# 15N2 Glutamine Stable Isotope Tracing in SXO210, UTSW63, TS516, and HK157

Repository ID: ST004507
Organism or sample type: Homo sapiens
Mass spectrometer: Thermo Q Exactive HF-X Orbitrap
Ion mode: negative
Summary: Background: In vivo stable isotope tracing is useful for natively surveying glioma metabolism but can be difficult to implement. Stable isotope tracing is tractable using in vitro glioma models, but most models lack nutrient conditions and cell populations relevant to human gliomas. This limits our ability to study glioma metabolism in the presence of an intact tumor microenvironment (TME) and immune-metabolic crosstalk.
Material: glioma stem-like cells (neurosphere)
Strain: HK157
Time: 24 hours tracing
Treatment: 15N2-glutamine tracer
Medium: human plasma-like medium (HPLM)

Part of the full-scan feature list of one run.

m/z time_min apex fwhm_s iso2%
340.203 2.97 4.1e4 64 -
167.993 2.99 7.9e4 128 -
185.118 2.99 3.7e4 65 -
160.015 3.01 2.1e5 30 -
169.029 3.01 2.1e5 27 -
152.986 3.01 2.0e5 13 -
138.002 3.01 6.9e4 72 -
101.079 3.01 6.1e4 44 -
124.991 3.01 4.6e4 50 -
177.983 3.01 3.8e4 53 -
145.050 3.01 3.7e4 25 -
174.963 3.03 5.4e4 37 -
83.025 3.03 5.1e4 64 -
173.515 3.03 5.0e4 27 -
154.966 3.03 4.0e4 25 -
124.973 3.05 2.1e5 12 -
125.024 3.05 2.0e5 26 -
224.853 3.05 9.5e4 16 -
185.006 3.05 5.4e4 12 -
146.024 3.05 3.8e4 16 -
130.051 3.05 3.7e4 12 -
116.962 3.07 5.9e4 58 -
123.020 3.07 4.5e4 49 -
109.040 3.07 3.8e4 15 -
194.939 3.09 1.2e5 71 -
185.014 3.09 7.8e4 21 -
145.015 3.09 5.3e4 27 -
87.047 3.09 4.3e4 14 -
181.009 3.09 4.2e4 81 -
524.299 3.09 4.1e4 9 -
269.248 3.09 4.0e4 116 -
143.991 3.09 3.8e4 29 -
173.082 3.09 3.5e4 14 -
192.957 3.11 2.3e5 96 -
73.018 3.11 6.2e4 46 -
155.947 3.11 5.9e4 40 -
137.991 3.11 5.6e4 72 -
238.900 3.11 5.0e4 63 -
168.949 3.13 2.4e5 15 -
124.973 3.13 2.1e5 15 -
